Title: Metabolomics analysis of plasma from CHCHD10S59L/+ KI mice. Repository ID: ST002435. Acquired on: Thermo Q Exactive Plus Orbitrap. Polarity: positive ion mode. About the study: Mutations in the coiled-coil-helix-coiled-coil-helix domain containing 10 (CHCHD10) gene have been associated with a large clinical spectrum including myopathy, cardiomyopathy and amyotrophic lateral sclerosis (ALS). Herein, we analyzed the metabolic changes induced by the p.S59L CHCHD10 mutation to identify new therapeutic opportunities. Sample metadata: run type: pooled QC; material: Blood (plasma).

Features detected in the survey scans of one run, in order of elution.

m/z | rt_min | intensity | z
179.107 | 2.37 | 6.7e5 | -
233.064 | 2.37 | 5.9e5 | -
114.055 | 2.37 | 5.7e5 | -
202.071 | 2.37 | 4.8e5 | -
276.109 | 2.37 | 1.9e6 | 1
315.192 | 2.37 | 1.7e6 | 1
196.134 | 2.37 | 1.6e6 | -
376.125 | 2.37 | 1.4e6 | -
133.102 | 2.37 | 1.4e6 | -
225.113 | 2.37 | 7.0e5 | -
347.125 | 2.37 | 6.5e5 | -
330.083 | 2.38 | 4.8e5 | -
241.082 | 2.38 | 1.3e6 | 1
246.134 | 2.38 | 5.9e5 | -
188.056 | 2.40 | 1.2e6 | -
170.045 | 2.41 | 1.7e6 | 1
142.050 | 2.41 | 1.3e6 | -
229.119 | 2.42 | 8.6e5 | 1
204.057 | 2.42 | 6.4e5 | -
212.140 | 2.45 | 6.0e5 | -
414.047 | 2.46 | 5.2e5 | -
158.045 | 2.46 | 7.3e5 | -
163.060 | 2.47 | 1.6e6 | -
176.056 | 2.47 | 1.1e6 | -
134.045 | 2.47 | 8.0e5 | -
109.029 | 2.47 | 7.4e5 | -
113.964 | 2.47 | 5.9e5 | -
181.090 | 2.47 | 5.9e5 | -
97.029 | 2.47 | 2.0e6 | -
570.220 | 2.47 | 8.0e5 | -
750.284 | 2.47 | 6.0e5 | 1
172.957 | 2.48 | 7.5e5 | -
262.979 | 2.49 | 4.9e5 | -
127.039 | 2.50 | 1.5e6 | -
98.513 | 2.51 | 7.0e5 | -
69.034 | 2.51 | 6.2e5 | -
294.004 | 2.52 | 2.0e6 | -
271.166 | 2.52 | 1.0e6 | -
290.180 | 2.52 | 7.7e5 | -
303.156 | 2.53 | 5.7e5 | -
168.033 | 2.53 | 6.9e5 | -
126.022 | 2.55 | 1.3e6 | -
238.094 | 2.56 | 2.1e6 | -
230.151 | 2.57 | 1.2e6 | -
220.082 | 2.58 | 6.0e5 | -
130.050 | 2.59 | 1.1e6 | -
200.056 | 2.59 | 1.0e6 | 1
349.052 | 2.59 | 1.0e6 | -
187.145 | 2.59 | 8.1e5 | -
217.082 | 2.60 | 2.8e6 | 1
103.051 | 2.60 | 1.2e6 | -
181.053 | 2.60 | 9.4e5 | -
136.062 | 2.61 | 2.4e6 | -
300.145 | 2.61 | 1.4e6 | -
376.215 | 2.61 | 1.2e6 | -
228.135 | 2.61 | 1.1e6 | -
152.057 | 2.61 | 7.0e5 | -
84.045 | 2.61 | 5.7e5 | -
271.093 | 2.61 | 2.7e6 | 1
185.093 | 2.61 | 8.2e5 | -
134.045 | 2.61 | 4.9e5 | -
344.145 | 2.62 | 7.3e5 | -
228.124 | 2.62 | 1.5e6 | -
233.983 | 2.62 | 9.5e5 | -
212.067 | 2.62 | 8.3e5 | -
257.075 | 2.63 | 6.2e5 | -
256.092 | 2.63 | 6.2e5 | -
138.055 | 2.63 | 3.2e6 | -
254.095 | 2.63 | 1.9e6 | -
126.055 | 2.63 | 8.2e5 | -
285.145 | 2.63 | 6.4e5 | -
395.255 | 2.63 | 6.4e5 | -
96.045 | 2.63 | 6.3e5 | -
224.078 | 2.63 | 5.8e5 | -
222.098 | 2.64 | 1.5e6 | -
325.249 | 2.64 | 1.1e6 | -
168.066 | 2.64 | 7.7e5 | -
232.119 | 2.64 | 5.6e5 | -
156.102 | 2.64 | 1.3e6 | -
244.079 | 2.64 | 1.2e6 | -
137.096 | 2.64 | 6.3e5 | -
186.077 | 2.66 | 1.9e6 | -
106.087 | 2.66 | 1.7e6 | -
324.130 | 2.66 | 7.9e5 | -
186.149 | 2.67 | 1.5e6 | -
389.191 | 2.67 | 1.2e6 | -
364.122 | 2.67 | 6.3e5 | -
221.111 | 2.67 | 2.4e6 | -
296.137 | 2.67 | 7.5e5 | -
345.232 | 2.67 | 6.0e5 | -
283.166 | 2.67 | 5.8e5 | -
278.107 | 2.67 | 6.3e5 | -
216.124 | 2.68 | 2.7e6 | -
238.195 | 2.68 | 5.2e5 | -
258.134 | 2.68 | 5.7e5 | -
344.229 | 2.69 | 3.5e6 | -
238.004 | 2.69 | 6.4e5 | -
327.202 | 2.70 | 1.4e6 | 1
237.106 | 2.70 | 6.2e5 | -
253.101 | 2.70 | 5.0e5 | -
